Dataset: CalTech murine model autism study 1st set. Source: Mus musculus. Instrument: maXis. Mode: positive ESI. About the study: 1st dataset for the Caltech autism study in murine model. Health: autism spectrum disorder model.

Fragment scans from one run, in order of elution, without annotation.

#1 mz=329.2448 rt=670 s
+++ >33% at m/z 329.2417.
+ <8% at m/z 98.0718 / 111.1172 / 147.1174 / 189.0030 / 203.1065 / 236.8941 / 253.2219 / 268.2697 / 303.8789 / 313.3089 / 327.1741 / 327.3141.

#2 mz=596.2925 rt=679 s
+++ >33% at m/z 596.2944.
+ <8% at m/z 85.0622 / 87.0445 / 106.0472 / 113.0997 / 117.0902 / 124.0770 / 135.1039 / 155.0157 / 159.1176 / 164.9880 / 169.1178 / 186.1137 / 203.1273 / 228.1477 / 229.1416 / 243.2159 / 250.2566 / 300.2577 / 327.3614 / 355.0702 / 397.3788 / 411.3867 / 417.0156 / 443.2213 / 478.4687 / 491.3451 / 497.2543 / 497.2952 / 497.4783 / 498.2878 / 576.3391 / 577.3493 / 593.4948 / 594.4684 / 594.4976.

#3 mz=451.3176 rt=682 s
+++ >33% at m/z 155.0109 / 183.0409 / 451.3207.
++ 8-33% at m/z 83.0858 / 98.9841 / 151.1154 / 173.0187 / 184.0455 / 187.0324 / 251.2778 / 449.2849 / 449.3936.
+ <8% at m/z 114.0592 / 127.1514 / 155.1820 / 156.0111 / 157.0136 / 177.1679 / 182.9992 / 186.0813 / 188.1679 / 201.0562 / 210.1465 / 211.0058 / 213.1135 / 229.1888 / 231.2092 / 247.1354 / 268.2754 / 325.3062 / 350.1903 / 352.8293 / 354.2775 / 364.2165 / 411.2146 / 449.2528.

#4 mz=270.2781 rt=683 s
+++ >33% at m/z 270.2809.
++ 8-33% at m/z 172.1312 / 215.1080.
+ <8% at m/z 268.7434.

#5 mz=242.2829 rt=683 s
+++ >33% at m/z 242.2817.
++ 8-33% at m/z 145.0654.

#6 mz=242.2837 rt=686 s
+++ >33% at m/z 242.2815.
++ 8-33% at m/z 121.1004 / 156.8898 / 213.1506 / 226.1768.
+ <8% at m/z 97.1006.

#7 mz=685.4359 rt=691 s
+++ >33% at m/z 685.4365.
+ <8% at m/z 78.9466 / 143.1041 / 155.1056 / 184.0755 / 211.9416 / 219.1607 / 254.2498 / 264.2639 / 274.1784 / 299.2552 / 337.2453 / 355.2568 / 359.2256 / 360.3175 / 376.2181 / 379.2823 / 389.2378 / 402.0215 / 440.2065 / 449.2203 / 477.3245 / 508.4778 / 540.5270 / 552.3174 / 607.3030 / 611.4070 / 661.3798 / 664.4749 / 665.4637 / 666.4756 / 674.9012 / 677.4312 / 683.1118 / 683.4240 / 683.4846.

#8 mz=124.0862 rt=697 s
+++ >33% at m/z 124.0845.
++ 8-33% at m/z 123.0853 / 123.9632.

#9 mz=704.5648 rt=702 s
+++ >33% at m/z 184.0721 / 524.5051 / 542.5129.
++ 8-33% at m/z 252.2658 / 270.2802 / 284.2947 / 506.4952 / 507.4985 / 525.5064 / 540.4944 / 543.5187 / 702.5362.
+ <8% at m/z 225.2227 / 243.0265 / 253.2701 / 254.2404 / 264.2733 / 271.2783 / 272.2605 / 285.2483 / 288.2903 / 308.3185 / 309.2903 / 313.2744 / 340.2921 / 486.2831 / 523.4606 / 526.5021 / 542.4638 / 561.5048 / 563.5077 / 564.5306 / 663.4586 / 687.4741 / 701.4070 / 701.5508.

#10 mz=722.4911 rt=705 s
+++ >33% at m/z 495.2654 / 663.4534 / 685.4344.
++ 8-33% at m/z 184.0727 / 439.2067 / 551.3255 / 552.3331 / 607.3948 / 608.3972 / 664.4601 / 686.4378.
+ <8% at m/z 251.0488 / 327.0825 / 383.1398 / 439.1600 / 440.2069 / 496.2689 / 497.2673 / 577.5199 / 578.5202 / 665.4653 / 719.5298 / 719.5865.

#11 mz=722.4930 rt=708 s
+++ >33% at m/z 495.2670 / 663.4547 / 685.4356.
++ 8-33% at m/z 184.0732 / 327.0813 / 383.1353 / 439.2042 / 496.2688 / 551.3268 / 552.3321 / 607.3925 / 608.3896 / 664.4575 / 686.4395.
+ <8% at m/z 251.0434 / 299.2613 / 384.1421 / 440.2055 / 497.2716 / 577.5203 / 578.5179 / 609.4030 / 665.4595 / 719.5594.

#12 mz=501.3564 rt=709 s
+++ >33% at m/z 501.3587.
++ 8-33% at m/z 148.0123 / 347.1740 / 498.3848 / 499.3257.
+ <8% at m/z 161.0177 / 165.0900 / 166.0214 / 176.1062 / 178.1621 / 189.1616 / 211.1492 / 220.1806 / 253.0643 / 257.2630 / 260.2002 / 261.1621 / 267.1559 / 268.1548 / 301.1783 / 308.0256 / 348.1829 / 358.2127 / 361.2726 / 381.0834 / 403.2344 / 404.2472 / 439.3999 / 440.1010 / 445.2665 / 459.2946 / 460.3071 / 478.2442 / 484.3058 / 489.1763 / 499.5034.

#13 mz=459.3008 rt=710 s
+++ >33% at m/z 235.0518 / 291.1140 / 347.1760 / 403.2422 / 459.3026.
++ 8-33% at m/z 236.0538 / 253.0634 / 262.1209 / 292.1169 / 348.1805 / 404.2387.
+ <8% at m/z 83.0820 / 95.0819 / 99.0807 / 125.1338 / 127.0757 / 127.0904 / 133.0983 / 159.0192 / 177.0887 / 228.0381 / 233.0933 / 247.1028 / 277.1487 / 278.1432 / 339.1656 / 353.1525 / 377.2379 / 415.3612 / 416.3524 / 417.3743 / 421.3703 / 427.3570 / 445.3632 / 457.1924 / 457.3260.

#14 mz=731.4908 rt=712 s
+++ >33% at m/z 184.0727 / 282.2774 / 554.5161 / 572.5257 / 686.4380 / 687.4413.
++ 8-33% at m/z 264.2709 / 265.2529 / 283.2864 / 300.2882 / 536.5051 / 555.5173 / 573.5278 / 688.4453 / 731.4988.
+ <8% at m/z 87.0505 / 185.0750 / 252.2651 / 254.2825 / 272.2527 / 284.2710 / 318.2968 / 495.2647 / 496.2548 / 519.5117 / 537.5145 / 554.4435 / 556.5139 / 587.3932 / 600.6764 / 663.4808 / 685.4410 / 686.3074 / 687.3647 / 728.5113 / 729.5211.

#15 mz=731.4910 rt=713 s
+++ >33% at m/z 184.0726 / 572.5257 / 686.4395 / 687.4437 / 731.4864.
++ 8-33% at m/z 282.2775 / 313.2684 / 554.5131 / 573.5282 / 663.4627 / 688.4424.
+ <8% at m/z 99.0785 / 129.0763 / 135.1169 / 219.2082 / 227.1756 / 252.2839 / 285.2438 / 300.2911 / 339.2863 / 343.2580 / 449.2429 / 485.3740 / 486.3714 / 495.2682 / 496.2868 / 536.5045 / 551.3367 / 605.5552 / 607.4036 / 686.3683 / 691.4191 / 705.4594 / 728.3732 / 728.5066 / 728.5890.

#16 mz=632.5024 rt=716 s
+++ >33% at m/z 495.4420 / 632.5046.
++ 8-33% at m/z 366.2056 / 496.4460 / 616.4737 / 617.4756.
+ <8% at m/z 81.0692 / 95.0834 / 111.0817 / 123.1162 / 133.1052 / 142.0609 / 151.0806 / 184.0778 / 188.0366 / 189.1101 / 196.1224 / 202.1210 / 211.2036 / 226.2097 / 227.2191 / 244.1307 / 322.1433 / 323.1445 / 338.1888 / 350.1780 / 353.1974 / 354.2007 / 368.2061 / 432.2659 / 450.2799 / 474.2684 / 557.4009 / 591.9296 / 629.3389 / 629.4645.

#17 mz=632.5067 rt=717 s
+++ >33% at m/z 495.4397 / 632.5056.
++ 8-33% at m/z 202.1211 / 496.4444 / 616.4598 / 617.4790.
+ <8% at m/z 123.1176 / 161.1213 / 175.1339 / 183.1744 / 218.1584 / 226.2158 / 238.1650 / 253.1180 / 306.1511 / 313.1768 / 320.1638 / 330.2525 / 338.1758 / 349.1748 / 350.1744 / 351.1789 / 353.2010 / 366.2054 / 403.3541 / 439.9178 / 489.3482 / 495.2642 / 589.4280 / 613.4787 / 614.4584 / 626.3923 / 629.1964 / 629.4047 / 630.4322 / 630.5693.

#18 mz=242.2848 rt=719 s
+++ >33% at m/z 242.2817.
+ <8% at m/z 213.0529 / 223.1354 / 224.1669.

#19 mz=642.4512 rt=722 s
+++ >33% at m/z 321.2384 / 325.2733 / 347.2542.
++ 8-33% at m/z 109.0999 / 261.2230 / 279.2298 / 326.2733 / 348.2542 / 624.4355 / 625.4443 / 640.4169 / 640.6243 / 642.4468.
+ <8% at m/z 123.1179 / 161.1320 / 163.1128 / 202.1284 / 252.2658 / 265.2631 / 280.2344 / 308.2719 / 322.2396 / 349.1678 / 364.1955 / 365.1967 / 377.1845 / 390.2072 / 404.2195 / 405.2263 / 472.2800 / 473.2948 / 565.4742 / 608.4184 / 609.4069 / 639.5654 / 640.8999.

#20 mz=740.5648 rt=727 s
+++ >33% at m/z 740.5652.
++ 8-33% at m/z 738.5518.
+ <8% at m/z 87.0413 / 123.1175 / 184.0768 / 197.0776 / 211.0326 / 219.1417 / 231.2048 / 251.1214 / 280.1985 / 307.2541 / 329.9477 / 337.2714 / 339.3073 / 368.0980 / 377.3405 / 378.2210 / 387.3164 / 390.2327 / 395.2594 / 433.2976 / 437.3450 / 459.9641 / 484.3230 / 516.5748 / 528.3460 / 577.1893 / 578.5181 / 579.5311 / 592.5283 / 603.5206 / 663.4578 / 669.4858 / 722.0221 / 737.4771.

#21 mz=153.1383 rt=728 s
+++ >33% at m/z 153.1380.
+ <8% at m/z 98.0573.

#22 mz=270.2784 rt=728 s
+++ >33% at m/z 270.2804.
+ <8% at m/z 111.1168 / 133.1010 / 226.2517 / 268.2672.

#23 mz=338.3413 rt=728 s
+++ >33% at m/z 338.3385.
++ 8-33% at m/z 107.0860 / 149.1311 / 164.8373 / 233.1913 / 233.2296 / 243.0735 / 248.1084 / 321.3234.
+ <8% at m/z 127.0731 / 133.1055 / 143.1053 / 151.1363 / 153.1227 / 154.1296 / 163.1512 / 170.1872 / 210.1919 / 212.1984 / 231.1431 / 231.1622 / 254.2478 / 255.2392 / 279.1319 / 291.1722 / 295.1838 / 298.2678 / 304.3047 / 320.3334 / 323.2292 / 336.1604.

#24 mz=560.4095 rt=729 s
+++ >33% at m/z 560.4073.
++ 8-33% at m/z 294.1122 / 308.1270 / 393.2282.
+ <8% at m/z 81.0707 / 174.0922 / 197.0850 / 238.1245 / 243.1235 / 255.1126 / 267.1238 / 278.1046 / 278.1194 / 280.1267 / 280.2487 / 293.1314 / 294.2782 / 295.1174 / 322.1423 / 336.1623 / 350.1771 / 351.1694 / 364.1933 / 378.2127 / 392.2165 / 448.2880 / 452.2024 / 461.2913 / 502.3237 / 502.3572 / 503.3391 / 516.2859 / 516.3472 / 517.3524 / 546.3987 / 557.4298.

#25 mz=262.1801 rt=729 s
+++ >33% at m/z 80.9442 / 119.0845 / 130.0410 / 164.0693 / 169.0881 / 183.0730 / 189.0840 / 217.1231.

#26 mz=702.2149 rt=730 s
+++ >33% at m/z 184.0751 / 223.0612 / 225.0429 / 299.0634 / 300.0587 / 355.0681 / 359.0270 / 371.0983 / 698.4623 / 698.9566.
++ 8-33% at m/z 99.0813 / 117.0902 / 167.0505 / 209.0168 / 224.0634 / 263.2557 / 281.0524 / 283.0263 / 285.0093 / 285.2385 / 286.0121 / 297.0798 / 356.0731 / 360.0240 / 361.0228 / 372.0986 / 373.0960 / 429.0772 / 430.0940 / 445.1202 / 446.1168 / 559.4711 / 563.5101 / 566.5502 / 577.5134 / 699.5194.

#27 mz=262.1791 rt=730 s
+++ >33% at m/z 262.1776.
++ 8-33% at m/z 159.0942 / 178.1588 / 190.0964 / 219.1381 / 221.1536.
+ <8% at m/z 107.0835 / 123.0475 / 150.9872 / 165.0844 / 176.0114 / 179.0982 / 194.8685 / 220.8656 / 237.8970 / 239.0666.

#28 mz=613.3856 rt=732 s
+++ >33% at m/z 613.3882.
++ 8-33% at m/z 424.3661 / 610.3407.
+ <8% at m/z 133.9768 / 163.0715 / 209.1345 / 223.0596 / 223.1748 / 237.2215 / 242.1321 / 252.2331 / 263.2375 / 266.2435 / 281.2255 / 294.2396 / 311.1039 / 312.2529 / 315.1983 / 327.2961 / 338.1644 / 371.1045 / 381.2825 / 381.3556 / 390.2180 / 417.3059 / 423.3646 / 549.4289 / 595.4648 / 604.4728 / 609.1656 / 610.4171 / 610.5032 / 610.5775 / 611.3806 / 611.4357 / 611.4861.

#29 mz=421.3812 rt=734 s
+++ >33% at m/z 421.3784.
++ 8-33% at m/z 91.0522 / 95.0833 / 110.1029 / 111.0832 / 121.0976 / 137.1328 / 139.0546 / 147.1156 / 149.0208 / 149.1334 / 161.1373 / 163.0710 / 163.1441 / 165.1313 / 167.0311 / 187.1411 / 190.1745 / 195.1090 / 203.1791 / 205.0557 / 209.0246 / 245.2321 / 283.2385 / 319.1590 / 337.2482 / 339.3108 / 350.0255 / 419.2170.
+ <8% at m/z 97.0997 / 151.1337 / 151.1541 / 154.0634 / 253.1956 / 269.2246 / 295.1531.

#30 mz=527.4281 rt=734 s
+++ >33% at m/z 527.4297.
+ <8% at m/z 93.0699 / 116.0586 / 119.0833 / 213.0752 / 219.2090 / 232.1335 / 234.1787 / 235.1517 / 235.2491 / 252.2354 / 259.0907 / 283.1176 / 284.2439 / 288.2833 / 295.1507 / 327.1979 / 389.0650 / 418.2574 / 473.3185 / 476.3123 / 485.3617 / 493.2062 / 493.4090 / 499.3456 / 506.4383 / 509.3998 / 510.4844 / 510.5379 / 511.4774 / 524.4622 / 525.1966 / 525.2364 / 525.2845 / 525.3414 / 525.4243.

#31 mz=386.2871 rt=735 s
+++ >33% at m/z 106.0641.
++ 8-33% at m/z 107.0673.
+ <8% at m/z 83.0781 / 97.1054 / 123.0392 / 154.9810 / 202.1609 / 257.0849 / 320.3170 / 338.3599 / 384.2720.

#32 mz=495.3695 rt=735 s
+++ >33% at m/z 169.0480 / 495.3703.
++ 8-33% at m/z 125.0585 / 126.0668 / 136.0634 / 139.0742 / 153.0561 / 161.1430 / 216.1308 / 239.1242 / 241.1428 / 251.1982 / 260.3274 / 363.3240 / 380.2772 / 399.2708 / 419.3446 / 493.3152.
+ <8% at m/z 124.0501 / 151.1133 / 153.0763 / 153.1240 / 163.1411 / 183.0604 / 200.1077 / 221.1176 / 240.7628 / 253.1280 / 266.2771 / 307.2463 / 349.3466 / 377.3405 / 403.3609 / 419.2859 / 451.3542 / 493.4506.

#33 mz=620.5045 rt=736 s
+++ >33% at m/z 604.4734 / 620.5049.
++ 8-33% at m/z 605.4750.
+ <8% at m/z 117.0885 / 145.0976 / 174.0943 / 188.1057 / 201.1155 / 202.1222 / 203.1393 / 216.1412 / 217.1496 / 232.1364 / 237.0782 / 243.2121 / 264.2603 / 279.2245 / 285.2466 / 307.2599 / 312.2601 / 380.2211 / 560.4457 / 576.4313 / 579.5432 / 590.4629 / 601.4503 / 601.4847 / 604.4138 / 606.4851 / 617.3779 / 617.4071 / 617.4906 / 617.5405 / 617.9084 / 618.4490 / 618.4917.

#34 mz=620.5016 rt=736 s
+++ >33% at m/z 604.4724 / 620.5033.
++ 8-33% at m/z 202.1209 / 605.4758.
+ <8% at m/z 121.1031 / 174.0921 / 175.0938 / 188.1024 / 209.1003 / 211.1768 / 216.1354 / 217.1477 / 218.1484 / 255.0866 / 264.2700 / 265.2711 / 324.1628 / 327.2863 / 337.2885 / 339.2582 / 540.0007 / 562.4438 / 576.4440 / 577.4517 / 578.4552 / 590.4525 / 591.4687 / 592.4787 / 600.5699 / 606.4684 / 606.5092 / 617.4550 / 618.3677 / 618.4089 / 618.4417 / 618.5772.

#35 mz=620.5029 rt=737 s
+++ >33% at m/z 604.4726 / 620.5018.
++ 8-33% at m/z 202.1227 / 311.2940 / 576.4395 / 605.4749.
+ <8% at m/z 95.0846 / 97.0990 / 135.1158 / 149.1335 / 163.1503 / 173.0828 / 174.0867 / 175.0932 / 188.1069 / 203.1298 / 216.1357 / 217.1458 / 247.2431 / 265.2481 / 282.1123 / 310.1440 / 312.2895 / 323.2609 / 325.1669 / 337.3589 / 512.4019 / 560.4406 / 574.4617 / 577.4423 / 592.4886 / 606.4808 / 617.4286 / 617.4714 / 617.5090 / 618.4725.

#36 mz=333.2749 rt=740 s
+++ >33% at m/z 333.2733.
++ 8-33% at m/z 158.0867 / 190.9696 / 199.0995 / 223.0870 / 228.0852 / 242.1041 / 244.1488 / 290.8908 / 314.0757 / 315.1995 / 331.2094.
+ <8% at m/z 85.0646 / 234.1556 / 236.8827 / 243.0191 / 249.1380 / 249.9130 / 296.2284 / 317.1604 / 322.0770 / 331.1661 / 331.2943.

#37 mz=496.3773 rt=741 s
+++ >33% at m/z 201.1144 / 216.1375.
++ 8-33% at m/z 202.1199 / 217.1364 / 496.3719.
+ <8% at m/z 104.1057 / 126.0826 / 133.0669 / 145.0889 / 146.0609 / 157.0934 / 159.1186 / 161.0852 / 172.0771 / 173.0814 / 186.0927 / 187.0374 / 187.0952 / 188.0971 / 197.0604 / 207.1734 / 227.1363 / 277.2904 / 295.1474 / 354.3304 / 385.1437 / 422.2743 / 454.3275 / 454.3641 / 456.8385 / 461.4765 / 474.3251 / 481.2769 / 493.3155 / 493.5564 / 494.3213.

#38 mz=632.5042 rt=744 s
+++ >33% at m/z 616.4693 / 632.5037.
++ 8-33% at m/z 202.1242 / 350.1763 / 617.4755 / 629.5124.
+ <8% at m/z 87.0455 / 145.0944 / 164.0674 / 177.1293 / 189.0819 / 211.0949 / 217.1573 / 227.0515 / 293.2487 / 310.1590 / 322.1517 / 326.1651 / 336.1608 / 336.2999 / 338.1753 / 349.1789 / 351.1852 / 353.1882 / 354.2034 / 366.2033 / 367.2092 / 588.4415 / 608.9867 / 613.4882 / 615.4628 / 617.4236 / 618.4031 / 618.4818 / 630.4160 / 630.4720.

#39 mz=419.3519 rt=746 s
+++ >33% at m/z 153.0537 / 419.3506.
++ 8-33% at m/z 125.0577 / 154.0560.
+ <8% at m/z 123.0423 / 141.0534 / 167.0684.

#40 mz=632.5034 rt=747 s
+++ >33% at m/z 616.4706 / 632.5045.
++ 8-33% at m/z 202.1210 / 338.1757 / 350.1715 / 366.2080 / 617.4803.
+ <8% at m/z 97.0698 / 147.1195 / 149.1043 / 151.0758 / 164.0681 / 179.0503 / 191.1046 / 237.1277 / 283.1234 / 306.1472 / 307.1482 / 308.1450 / 308.2036 / 311.1407 / 322.1481 / 336.1655 / 349.1838 / 351.1773 / 352.2501 / 414.3836 / 576.5197 / 585.4037 / 588.4424 / 618.4921 / 629.3807 / 629.5096 / 629.5754 / 630.4971 / 630.5396.
